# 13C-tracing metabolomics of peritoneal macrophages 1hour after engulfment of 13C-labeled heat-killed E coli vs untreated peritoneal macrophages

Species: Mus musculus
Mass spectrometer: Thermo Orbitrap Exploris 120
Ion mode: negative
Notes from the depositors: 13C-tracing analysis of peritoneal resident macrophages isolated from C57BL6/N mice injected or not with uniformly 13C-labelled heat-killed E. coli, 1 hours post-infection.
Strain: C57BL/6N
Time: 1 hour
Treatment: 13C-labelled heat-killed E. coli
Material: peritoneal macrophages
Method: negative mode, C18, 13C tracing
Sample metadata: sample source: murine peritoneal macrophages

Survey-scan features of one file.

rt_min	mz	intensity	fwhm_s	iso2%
0.65	178.973	6.3e5	5	-
0.65	230.947	4.8e5	5	-
0.65	185.118	4.0e5	3	-
0.65	268.942	3.7e5	2	-
0.65	118.970	2.8e5	3	-
0.65	362.891	2.8e5	6	-
0.65	402.884	2.6e5	6	-
0.65	508.848	1.4e5	6	-
0.65	326.966	1.0e6	3	-
0.65	498.902	9.6e5	6	-
0.65	338.930	8.8e5	6	-
0.65	296.919	5.3e5	6	-
0.65	312.951	4.1e5	3	-
0.65	218.950	3.8e5	6	-
0.65	340.945	3.8e5	3	-
0.65	364.961	3.8e5	3	-
0.65	566.890	3.7e5	3	-
0.65	590.851	2.8e5	3	-
0.65	418.915	2.2e5	3	-
0.65	524.880	2.1e5	4	-
0.65	131.944	1.9e5	3	-
0.65	468.946	1.9e5	2	-
0.65	284.956	1.9e5	3	-
0.65	408.933	1.8e5	3	-
0.65	538.895	1.7e5	2	-
0.65	218.986	1.6e5	4	-
0.65	350.945	1.6e5	3	-
0.65	468.856	1.5e5	5	-
0.65	490.936	1.3e5	3	-
0.65	738.826	1.2e5	2	-
0.65	564.874	8.6e5	4	-
0.65	460.926	8.1e5	3	-
0.65	378.922	8.0e5	5	-
0.65	142.996	7.3e5	4	-
0.65	604.867	7.0e5	3	-
0.65	522.864	6.8e5	5	-
0.65	628.828	5.7e5	4	-
0.65	159.939	5.6e5	2	-
0.65	350.927	5.2e5	3	-
0.65	686.870	4.6e5	3	-
0.65	432.931	4.2e5	3	-
0.65	710.831	4.1e5	3	-
0.65	213.086	4.1e5	4	-
0.65	484.887	3.5e5	5	-
0.65	800.764	3.0e5	3	-
0.65	776.803	2.9e5	3	-
0.65	408.884	2.3e5	3	-
0.65	115.921	2.1e5	2	-
0.65	153.015	2.0e5	4	-
0.65	234.981	1.9e5	2	-
0.65	758.753	1.9e5	4	-
0.65	778.819	1.8e5	2	-
0.65	456.892	1.8e5	1	-
0.65	437.905	1.7e5	2	-
0.65	470.890	1.6e5	2	-
0.65	129.006	1.5e5	3	-
0.65	528.913	1.4e5	2	-
0.65	158.941	1.3e5	2	-
0.66	420.933	8.2e5	5	-
0.66	588.835	8.1e5	5	-
0.66	385.008	7.9e5	2	-
0.66	408.969	7.9e5	2	-
0.66	580.905	7.4e5	3	-
0.66	670.839	5.8e5	3	-
0.66	734.792	5.2e5	3	-
0.66	288.989	5.1e5	2	-
0.66	542.929	5.0e5	3	-
0.66	546.825	4.2e5	5	-
0.66	221.002	4.1e5	3	-
0.66	132.923	3.9e5	2	-
0.66	101.934	3.5e5	2	-
0.66	382.956	3.5e5	3	-
0.66	157.123	3.4e5	11	-
0.66	752.842	3.3e5	2	-
0.66	115.001	3.2e5	3	-
0.66	394.954	3.1e5	3	-
0.66	504.952	3.0e5	2	-
0.66	768.873	2.8e5	2	-
0.66	476.957	2.8e5	2	-
0.66	500.919	2.7e5	2	-
0.66	632.862	2.5e5	3	-
0.66	792.834	2.5e5	2	-
0.66	840.756	2.4e5	3	-
0.66	161.936	2.4e5	3	-
0.66	882.767	2.3e5	3	-
0.66	672.855	2.3e5	3	-
0.66	666.942	2.3e5	2	-
0.66	94.981	2.3e5	2	-
0.66	398.988	2.2e5	2	-
0.66	507.927	2.2e5	2	-
0.66	367.882	2.0e5	4	-
0.66	519.908	1.9e5	2	-
0.66	260.994	1.8e5	2	-
0.66	466.975	1.8e5	3	-
0.66	714.865	1.8e5	2	-
0.66	570.923	1.7e5	3	-
0.66	692.782	1.7e5	1	-
0.66	696.815	1.7e5	3	-
0.66	548.978	1.6e5	1	-
0.66	906.728	1.6e5	3	-
0.66	560.909	1.6e5	2	-
0.66	449.885	1.5e5	4	-
0.66	545.886	1.4e5	2	-
0.66	145.014	1.3e5	2	-
0.66	646.794	1.1e5	2	-
0.66	487.931	1.1e5	2	-
0.66	373.011	1.0e6	2	-
0.66	540.913	9.5e5	4	-
0.66	574.994	9.4e5	2	-
0.66	518.967	9.4e5	2	-
0.66	413.003	9.2e5	2	-
0.66	502.936	8.9e5	3	-
0.66	469.029	7.2e5	2	-
0.66	560.978	6.5e5	2	-
0.66	646.877	6.0e5	3	-
0.66	598.955	5.9e5	2	-
0.66	509.022	5.8e5	2	-
0.66	466.954	5.6e5	2	-
0.66	157.012	5.2e5	2	-
0.66	622.916	4.8e5	2	-
0.66	662.909	4.7e5	2	-
0.66	316.984	4.6e5	3	-
0.66	129.019	4.6e5	2	-
0.66	638.947	4.3e5	2	-
0.66	227.101	4.3e5	5	-
0.66	490.972	4.2e5	2	-
0.66	300.953	3.9e5	4	-
0.66	608.901	3.6e5	3	-
0.66	495.006	3.5e5	2	-
0.66	370.992	3.4e5	2	-
0.66	320.997	3.1e5	3	-
0.66	514.934	3.0e5	2	-
0.66	600.971	2.9e5	2	-
0.66	550.859	2.9e5	5	-
0.66	704.919	2.8e5	2	-
0.66	702.844	2.5e5	2	-
0.66	582.922	2.4e5	2	-
0.66	446.964	2.4e5	2	-
0.66	680.958	2.4e5	2	-
0.66	467.011	2.3e5	2	-
0.66	572.890	2.3e5	2	-
0.66	546.962	2.3e5	2	-
0.66	512.900	2.2e5	2	-
0.66	358.995	2.2e5	2	-
0.66	648.893	2.2e5	2	-
0.66	606.884	2.1e5	2	-
0.66	816.796	2.1e5	2	-
0.66	151.118	2.0e5	3	-
0.66	690.904	2.0e5	2	-
0.66	185.091	2.0e5	3	-
0.66	654.922	1.9e5	2	-
0.66	553.901	1.9e5	2	-
0.66	539.875	1.9e5	2	-
0.66	551.032	1.8e5	2	-
0.66	194.989	1.8e5	2	-
0.66	720.950	1.7e5	1	-
0.66	656.997	1.5e5	1	-
0.66	586.955	1.4e5	2	-
0.66	730.896	1.3e5	1	-
0.66	596.937	1.3e5	2	-
0.66	499.910	1.3e5	2	-
0.66	271.946	1.3e5	6	-
0.66	508.938	1.1e5	3	-
0.66	160.038	1.0e5	6	-
0.67	209.004	9.9e5	3	-
0.67	556.944	9.5e5	2	-
0.67	426.961	5.7e5	3	-
0.67	526.897	5.2e5	4	-
0.67	614.986	5.0e5	2	-
0.67	584.939	4.8e5	2	-
0.67	508.965	4.4e5	2	-
0.67	694.800	4.4e5	4	-
0.67	548.957	4.1e5	2	-
0.67	455.014	4.1e5	2	-
0.67	662.851	3.5e5	3	-
0.67	728.880	3.3e5	2	-
0.67	572.918	3.2e5	3	-
0.67	464.959	3.0e5	2	-
0.67	624.932	2.9e5	2	-
0.67	518.910	2.8e5	4	-
0.67	276.992	2.8e5	3	-
0.67	152.978	2.7e5	5	-
0.67	558.903	2.7e5	3	-
0.67	353.949	2.4e5	6	-
0.67	590.968	2.3e5	2	-
0.67	744.912	2.3e5	2	-
0.67	531.888	2.2e5	3	-
0.67	614.929	2.2e5	3	-
0.67	532.867	2.0e5	3	-
0.67	638.890	1.9e5	3	-
0.67	548.929	1.8e5	1	-
0.67	754.857	1.8e5	2	-
0.67	576.952	1.7e5	1	-
0.67	260.937	1.7e5	5	-
0.67	810.884	1.6e5	2	-
0.67	466.926	1.5e5	2	-
0.67	808.807	1.4e5	2	-
0.67	601.911	1.3e5	1	-
0.67	267.094	1.2e5	2	-
0.67	613.891	1.2e5	1	-
